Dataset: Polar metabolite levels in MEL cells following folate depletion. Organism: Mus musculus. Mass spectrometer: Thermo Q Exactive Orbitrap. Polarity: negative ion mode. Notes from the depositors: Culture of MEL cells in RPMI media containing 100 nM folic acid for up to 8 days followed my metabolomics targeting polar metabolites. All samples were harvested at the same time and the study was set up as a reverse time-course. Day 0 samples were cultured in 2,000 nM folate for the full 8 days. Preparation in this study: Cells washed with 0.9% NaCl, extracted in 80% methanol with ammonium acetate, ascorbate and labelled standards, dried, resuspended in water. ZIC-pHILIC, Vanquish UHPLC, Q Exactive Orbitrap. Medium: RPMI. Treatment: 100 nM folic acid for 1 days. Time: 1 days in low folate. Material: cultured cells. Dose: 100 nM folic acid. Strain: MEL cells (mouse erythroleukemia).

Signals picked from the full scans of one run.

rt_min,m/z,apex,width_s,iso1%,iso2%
0.08,94.981,9.0e6,19,-,-
0.25,116.960,7.3e5,62,-,-
0.55,172.958,1.0e6,9,-,-
0.87,94.981,9.0e6,39,-,-
0.87,89.025,5.7e5,28,-,-
1.05,94.981,9.3e6,15,-,-
1.17,89.025,5.5e5,15,-,-
1.22,137.941,1.1e6,12,-,-
1.22,172.958,1.0e6,9,-,-
1.22,116.960,7.1e5,18,-,-
1.22,232.925,5.5e5,9,-,-
1.39,137.941,9.4e5,52,-,-
1.52,94.981,9.4e6,47,-,-
1.52,116.960,6.3e5,102,-,-
1.59,819.525,2.5e6,9,50,28
1.59,865.510,1.6e6,9,56,-
1.59,793.509,5.9e5,9,50,-
1.59,463.266,5.9e5,9,60,-
1.61,747.523,2.5e6,13,47,14
1.61,885.557,1.8e6,13,48,-
1.61,883.542,1.8e6,11,49,-
1.61,745.508,1.8e6,11,45,-
1.61,773.541,1.1e6,11,49,28
1.61,834.533,9.3e5,11,66,-
1.61,808.519,8.3e5,11,48,-
1.61,833.524,7.2e5,10,-,-
1.61,760.522,6.4e5,16,37,76
1.61,806.504,6.1e5,10,63,-
1.61,782.505,5.9e5,11,47,-
1.61,465.306,5.8e5,10,28,-
1.61,909.557,5.8e5,13,59,-
1.64,365.344,1.2e6,10,24,-
1.64,732.487,5.9e5,13,37,12
1.66,339.201,1.5e6,14,21,6
1.66,165.041,1.1e6,11,-,-
1.66,764.526,8.1e5,14,44,50
1.66,536.506,6.4e5,16,-,-
1.69,792.546,2.8e6,17,48,16
1.69,820.577,2.6e6,21,48,14
1.69,818.562,2.3e6,16,47,-
